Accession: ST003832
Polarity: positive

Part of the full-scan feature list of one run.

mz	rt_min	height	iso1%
415.115	4.14	9.5e4	-
396.113	4.14	9.4e4	-
496.127	4.14	9.0e4	-
502.083	4.14	8.8e4	-
112.039	4.14	8.6e4	-
465.152	4.14	8.4e4	-
679.129	4.14	7.6e4	-
520.187	4.14	6.3e4	-
375.072	4.14	6.0e4	-
486.126	4.17	4.1e5	-
173.092	4.17	4.0e5	-
203.054	4.17	3.6e5	-
412.088	4.17	2.0e5	-
403.065	4.17	2.0e5	-
529.169	4.17	1.9e5	-
618.167	4.17	1.9e5	-
569.210	4.17	1.8e5	-
718.163	4.17	1.7e5	-
246.060	4.17	1.3e5	-
632.147	4.17	1.3e5	-
453.103	4.17	1.2e5	-
487.100	4.17	1.2e5	-
306.081	4.17	1.2e5	-
172.061	4.17	1.1e5	-
343.063	4.17	1.1e5	-
572.162	4.17	8.4e4	-
236.076	4.17	7.5e4	-
344.044	4.19	3.9e5	-
454.099	4.19	3.3e5	-
261.000	4.19	2.2e5	-
306.129	4.19	2.0e5	-
556.131	4.19	1.5e5	-
447.105	4.19	1.5e5	-
144.066	4.19	1.4e5	-
700.153	4.19	1.3e5	-
447.034	4.19	1.1e5	-
218.139	4.19	1.1e5	-
317.097	4.19	1.1e5	-
586.225	4.19	1.0e5	-
227.102	4.19	8.3e4	-
514.083	4.19	7.6e4	-
574.068	4.21	1.4e5	-
202.107	4.21	1.3e5	-
215.139	4.21	1.3e5	-
422.022	4.21	1.2e5	-
527.153	4.21	9.1e4	-
111.055	4.21	7.5e4	-
394.097	4.21	7.3e4	-
276.071	4.21	6.4e4	-
491.024	4.24	3.2e5	-
586.141	4.24	1.4e5	-
491.081	4.24	1.2e5	-
280.102	4.24	1.2e5	-
485.129	4.24	1.1e5	-
775.638	4.24	1.0e5	-
382.079	4.24	8.3e4	-
321.081	4.24	7.8e4	-
431.060	4.26	3.0e5	-
311.037	4.26	2.2e5	-
450.140	4.26	1.9e5	-
261.108	4.26	1.7e5	-
441.123	4.26	1.0e5	-
266.067	4.26	9.5e4	-
807.571	4.26	9.5e4	-
705.109	4.26	8.6e4	-
723.119	4.29	1.1e5	-
490.028	4.29	7.9e4	-
657.143	4.29	7.4e4	-
241.154	4.31	3.1e5	-
347.108	4.31	2.9e5	-
467.132	4.31	1.9e5	-
512.142	4.31	1.4e5	-
193.083	4.31	1.3e5	-
837.617	4.31	1.2e5	-
512.124	4.31	1.0e5	-
707.540	4.31	1.0e5	-
384.771	4.31	8.7e4	-
157.013	4.31	6.8e4	-
474.053	4.34	2.3e5	-
423.092	4.34	1.0e5	-
510.124	4.36	2.0e5	-
84.508	4.36	1.4e5	-
772.582	4.36	1.4e5	-
508.194	4.36	8.8e4	-
809.587	4.39	4.0e5	-
636.193	4.39	3.6e5	-
704.577	4.39	3.1e5	-
530.168	4.39	2.7e5	-
794.603	4.39	2.6e5	-
511.158	4.39	2.6e5	-
834.599	4.39	2.4e5	73
574.157	4.39	2.0e5	-
813.618	4.39	1.8e5	-
301.102	4.39	1.8e5	-
838.628	4.39	1.4e5	-
833.587	4.39	1.3e5	-
704.520	4.39	8.9e4	-
814.686	4.39	8.9e4	-
313.175	4.39	8.3e4	-
569.174	4.39	8.2e4	-
540.195	4.41	3.6e5	-
618.185	4.41	3.4e5	-
176.104	4.41	2.6e5	-
604.167	4.41	2.0e5	-
790.621	4.41	1.9e5	-
806.568	4.41	1.8e5	-
617.149	4.41	1.6e5	-
583.187	4.41	1.4e5	-
830.568	4.41	1.3e5	-
613.195	4.41	1.3e5	-
539.198	4.41	1.3e5	-
377.087	4.41	1.3e5	-
184.073	4.41	1.1e5	-
763.596	4.41	1.1e5	-
766.535	4.41	1.0e5	-
766.572	4.41	1.0e5	-
227.085	4.41	9.8e4	-
854.567	4.41	9.8e4	-
753.560	4.41	9.7e4	-
87.399	4.41	9.4e4	-
668.203	4.41	8.4e4	-
635.197	4.41	7.6e4	-
425.093	4.41	6.7e4	-
434.312	4.44	2.2e5	-
175.116	4.44	1.9e5	-
644.204	4.44	1.5e5	-
590.189	4.44	1.4e5	-
207.113	4.44	1.3e5	-
146.118	4.44	1.2e5	-
190.086	4.44	1.1e5	-
701.557	4.44	9.6e4	-
780.551	4.44	9.3e4	-
91.054	4.44	8.6e4	-
565.166	4.44	6.7e4	-
614.194	4.46	3.7e5	-
584.184	4.46	3.6e5	-
558.164	4.46	1.8e5	-
171.103	4.46	1.5e5	-
103.054	4.46	1.5e5	-
650.210	4.46	1.4e5	-
637.196	4.46	1.2e5	-
368.099	4.46	1.1e5	-
586.159	4.46	1.1e5	-
451.123	4.46	8.9e4	-
229.154	4.46	8.6e4	-
460.154	4.46	7.5e4	-
568.189	4.49	3.9e5	-
627.176	4.49	3.8e5	-
261.071	4.49	3.4e5	-
629.176	4.49	2.4e5	-
627.211	4.49	2.0e5	-
118.065	4.49	2.0e5	-
645.221	4.49	1.8e5	-
131.049	4.49	1.7e5	-
596.184	4.49	1.7e5	-
772.619	4.49	1.6e5	-
617.186	4.49	1.3e5	-
524.371	4.49	1.3e5	-
770.601	4.49	1.0e5	-
856.582	4.49	9.6e4	-
230.113	4.49	9.5e4	-
394.097	4.49	8.9e4	-
140.079	4.51	3.1e5	-
158.090	4.51	2.6e5	-
832.584	4.51	2.5e5	-
706.537	4.51	2.2e5	40
836.614	4.51	2.0e5	-
455.133	4.51	1.8e5	-
730.537	4.51	1.5e5	-
735.571	4.51	1.5e5	-
145.030	4.51	1.4e5	-
205.051	4.51	1.3e5	-
463.158	4.51	1.3e5	-
296.114	4.51	1.2e5	-
178.159	4.51	1.0e5	-
720.586	4.51	9.0e4	-
420.201	4.51	8.4e4	-
354.102	4.51	8.3e4	-
718.537	4.51	7.3e4	-
378.083	4.54	4.0e5	-
576.172	4.54	3.9e5	30
111.081	4.54	3.8e5	-
176.106	4.54	3.0e5	-
660.236	4.54	2.7e5	-
199.116	4.54	2.2e5	-
600.216	4.54	2.1e5	-
174.107	4.54	1.9e5	-
152.108	4.54	1.5e5	-
149.060	4.54	1.4e5	-
176.052	4.54	1.3e5	-
629.214	4.54	1.2e5	-
484.146	4.54	1.2e5	-
114.073	4.54	9.7e4	-
339.150	4.54	8.9e4	-
659.239	4.54	6.7e4	-
217.140	4.56	3.2e5	-
556.189	4.56	1.7e5	-
176.175	4.56	1.3e5	-
815.633	4.56	1.3e5	-
497.032	4.56	1.1e5	-
